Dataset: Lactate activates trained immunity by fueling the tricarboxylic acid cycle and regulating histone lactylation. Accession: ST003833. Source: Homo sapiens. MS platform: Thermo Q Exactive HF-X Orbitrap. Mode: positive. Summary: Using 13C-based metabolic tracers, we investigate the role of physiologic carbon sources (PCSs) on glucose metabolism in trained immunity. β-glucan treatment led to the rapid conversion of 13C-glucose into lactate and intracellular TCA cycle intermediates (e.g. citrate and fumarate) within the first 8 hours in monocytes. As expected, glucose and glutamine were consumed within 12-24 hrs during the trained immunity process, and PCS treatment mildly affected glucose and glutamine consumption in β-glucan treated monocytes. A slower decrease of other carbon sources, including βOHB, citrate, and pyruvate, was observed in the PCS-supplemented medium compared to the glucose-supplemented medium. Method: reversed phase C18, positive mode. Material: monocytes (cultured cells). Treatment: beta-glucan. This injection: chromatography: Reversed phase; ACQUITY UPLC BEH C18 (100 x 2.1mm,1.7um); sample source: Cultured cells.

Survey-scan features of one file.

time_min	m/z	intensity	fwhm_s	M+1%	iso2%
9.10	138.0549	1.2e4	19	-	-
9.10	91.0403	8.8e3	18	-	-
9.13	101.0084	4.2e5	32	-	-
9.13	131.9613	2.5e5	9	-	-
9.13	108.9592	5.8e4	67	-	-
9.13	143.9623	2.6e4	14	-	-
9.13	87.0656	1.5e4	15	-	-
9.13	85.9455	6.9e3	37	-	-
9.16	113.9637	3.1e5	21	3	-
9.16	150.1124	2.8e5	90	7	-
9.16	119.0189	2.4e5	37	-	-
9.16	104.1069	1.4e5	9	-	-
9.16	79.0212	1.3e5	32	-	-
9.16	140.9957	1.2e5	8	-	-
9.16	104.9481	1.1e5	265	-	-
9.16	99.5122	1.0e5	18	-	-
9.16	113.0960	9.4e4	17	-	-
9.16	115.0366	7.4e4	91	-	-
9.16	127.9560	6.7e4	224	-	-
9.16	100.9568	5.0e4	87	-	-
9.16	75.0433	4.6e4	11	-	-
9.16	129.9595	4.1e4	80	-	-
9.16	141.0910	2.7e4	43	-	-
9.16	123.0804	2.1e4	57	-	-
9.16	84.9458	1.8e4	88	-	-
9.16	134.9622	1.0e4	30	-	-
9.16	155.0702	7.7e3	13	-	-
9.16	133.0859	7.2e3	17	-	-
9.16	102.9562	6.9e3	29	-	-
9.16	159.1004	5.8e3	25	-	-
9.16	120.0807	5.2e3	13	-	-
9.19	129.9797	3.6e5	82	3	32
9.19	133.0346	2.5e5	114	12	13
9.19	136.9541	2.3e5	16	-	-
9.19	127.9793	2.0e5	112	-	-
9.19	106.9637	1.7e5	6	-	-
9.19	88.0739	1.3e5	13	-	-
9.19	104.9633	1.3e5	25	-	-
9.19	90.0913	1.2e5	25	-	-
9.19	127.9641	1.1e5	86	-	-
9.19	136.0481	9.6e4	12	-	-
9.19	130.9876	9.6e4	82	-	-
9.19	120.9794	9.1e4	23	-	-
9.19	134.1175	7.2e4	81	-	-
9.19	111.0206	7.1e4	95	-	-
9.19	106.0862	7.0e4	85	-	-
9.19	103.0059	6.8e4	164	-	-
9.19	89.0726	6.7e4	18	-	-
9.19	130.9629	4.8e4	52	-	-
9.19	106.9435	4.3e4	43	-	-
9.19	87.0252	4.1e4	18	-	-
9.19	88.0805	3.8e4	17	-	-
9.19	94.0839	3.8e4	93	-	-
9.19	88.0902	3.6e4	7	-	-
9.19	138.9517	3.0e4	52	-	-
9.19	88.0216	2.9e4	5	-	-
9.19	122.9748	2.8e4	28	-	-
9.19	139.0753	2.7e4	7	-	-
9.19	143.0702	2.5e4	14	-	-
9.19	106.5200	1.9e4	9	-	-
9.19	87.0948	1.8e4	9	-	-
9.19	133.9727	1.6e4	70	-	-
9.19	116.9481	1.6e4	43	-	-
9.19	157.0835	1.4e4	91	-	-
9.19	157.0858	1.3e4	92	-	-
9.19	120.0477	1.1e4	12	-	-
9.19	137.9641	6.3e3	10	-	-
9.19	118.9436	5.9e3	14	-	-
9.22	88.0197	7.5e4	8	-	-
9.22	88.1322	3.7e4	12	-	-
9.22	73.0224	2.2e4	19	-	-
9.22	73.1075	1.2e4	27	-	-
9.22	73.0760	1.1e4	10	-	-
9.22	98.9716	4.5e3	9	-	-
9.25	90.5068	1.8e4	51	-	-
9.25	86.8565	7.2e3	17	-	-
9.25	152.1069	5.2e3	25	-	-
9.29	124.9998	1.5e4	4	-	-
9.30	136.0838	1.2e5	4	-	-
9.30	106.9637	1.0e5	5	-	-
9.30	120.0889	9.3e4	4	-	-
9.30	91.0542	9.3e4	4	-	-
9.30	95.0491	3.1e4	4	-	-
9.30	136.1121	2.1e4	4	-	-
9.30	77.0385	1.1e4	4	-	-
9.30	116.9593	8.9e3	5	-	-
9.30	93.0432	5.9e3	17	-	-
9.32	96.0442	1.1e4	7	-	-
9.32	89.5067	4.6e3	7	-	-
9.34	101.1020	5.5e3	4	-	-
9.35	99.5122	8.9e4	6	-	-
9.35	73.0684	1.3e4	15	-	-
9.36	101.1004	7.3e3	8	-	-
9.38	101.1648	6.6e3	24	-	-
9.40	106.9637	1.3e5	5	-	-
9.40	76.0474	1.1e5	57	-	-
9.40	115.9640	9.9e4	4	-	-
9.40	90.5069	2.3e4	7	-	-
9.40	101.0901	4.9e3	13	-	-
9.41	132.9430	2.2e4	24	-	-
9.41	73.0759	8.7e3	17	-	-
9.41	75.0480	6.6e3	6	-	-
9.41	155.0702	5.2e3	9	-	-
9.44	140.9617	2.9e5	9	4	11
9.44	114.9562	2.3e5	22	2	-
9.44	135.0804	2.3e5	7	-	-
9.44	131.9613	2.2e5	9	2	-
9.44	159.9691	2.1e5	10	-	-
9.44	117.9797	1.6e5	14	-	-
9.44	152.9692	1.4e5	9	-	-
9.44	116.9719	7.8e4	25	-	-
9.44	100.5100	5.0e4	85	-	-
9.44	149.9719	4.8e4	9	-	-
9.44	88.0783	3.0e4	9	-	-
9.44	117.0699	2.4e4	7	-	-
9.44	102.9476	1.9e4	9	-	-
9.44	72.9371	1.5e4	15	-	-
9.44	102.9322	1.5e4	22	-	-
9.44	149.0121	1.4e4	10	-	-
9.44	88.3036	1.3e4	7	-	-
9.44	144.9568	1.3e4	16	-	-
9.44	147.0138	1.3e4	10	-	-
9.44	95.9734	1.3e4	10	-	-
9.44	101.5087	1.0e4	15	-	-
9.44	110.9567	9.9e3	20	-	-
9.44	86.8569	9.1e3	18	-	-
9.44	87.3048	8.9e3	19	-	-
9.44	76.9531	8.6e3	25	-	-
9.44	134.0964	8.3e3	12	-	-
9.44	88.1349	7.7e3	12	-	-
9.44	145.1223	7.5e3	29	-	-
9.44	144.9586	5.9e3	12	-	-
9.44	119.9504	5.2e3	12	-	-
9.44	101.0112	5.0e3	20	-	-
9.44	133.9746	4.1e3	11	-	-
9.47	101.0084	3.4e5	8	-	-
9.47	118.0862	2.4e5	12	5	-
9.47	119.0189	2.0e5	11	12	-
9.47	106.9637	1.5e5	9	-	-
9.47	79.0212	1.2e5	11	-	-
9.47	104.9633	1.2e5	24	-	-
9.47	144.9808	2.5e4	22	-	-
9.47	145.9898	2.0e4	11	-	-
9.47	134.9964	1.9e4	10	-	-
9.47	88.9524	1.5e4	10	-	-
9.47	96.0442	1.4e4	7	-	-
9.47	124.9998	1.3e4	11	-	-
9.47	113.9767	8.3e3	7	-	-
9.47	83.9297	5.3e3	14	-	-
9.50	114.0662	3.7e5	13	-	-
9.50	90.0913	1.2e5	14	-	-
9.50	117.0910	1.0e5	18	-	-
9.50	104.9481	9.3e4	10	-	-
9.50	108.9592	5.3e4	22	-	-
9.50	130.1590	4.9e4	15	-	-
9.50	99.9351	4.8e4	24	-	-
9.50	97.0760	4.6e4	8	-	-
9.50	99.0916	4.2e4	8	-	-
9.50	88.0607	3.0e4	18	-	-
9.50	140.0682	2.7e4	7	-	-
9.50	102.9702	2.6e4	22	-	-
9.50	90.9766	2.5e4	8	-	-
9.50	136.0481	2.3e4	7	-	-
9.50	74.9528	1.9e4	10	-	-
9.50	143.0815	1.8e4	10	-	-
9.50	111.9683	1.7e4	10	-	-
9.50	154.1225	1.3e4	10	-	-
9.50	88.0161	9.1e3	11	-	-
9.50	112.0062	6.0e3	23	-	-
9.50	147.0651	4.4e3	15	-	-
9.53	142.1226	3.1e4	8	-	-
9.53	141.9609	1.9e4	8	-	-
9.53	156.1383	1.8e4	8	-	-
9.53	132.9665	9.8e3	6	-	-
9.53	140.1070	7.4e3	12	-	-
9.53	135.9565	6.5e3	24	-	-
9.55	75.0443	2.6e4	25	-	-
9.55	87.0949	2.2e4	11	-	-
9.57	87.0853	2.8e4	4	-	-
9.57	96.0438	9.5e3	5	-	-
9.57	87.0675	8.6e3	14	-	-
9.58	140.5433	1.4e4	7	-	-
9.60	134.9586	4.4e5	4	-	-
9.60	114.0661	2.8e5	4	-	-
9.60	89.0596	2.3e5	4	-	-
9.60	131.9751	4.4e4	5	-	-
9.60	87.0755	2.8e4	12	-	-
9.60	90.9485	1.4e4	23	-	-
9.60	101.1071	6.9e3	17	-	-
9.60	127.9753	6.1e3	3	-	-
9.60	108.9411	5.8e3	16	-	-
9.60	152.0998	4.8e3	4	-	-
9.61	106.9637	1.3e5	9	-	-
9.61	141.9648	7.9e3	14	-	-
9.61	85.9630	6.7e3	4	-	-
9.61	110.1045	4.4e3	3	-	-
9.62	87.0817	9.3e4	13	-	-
9.62	73.1073	1.8e4	26	-	-
9.62	101.1650	1.1e4	27	-	-
9.62	153.0541	4.5e3	8	-	-
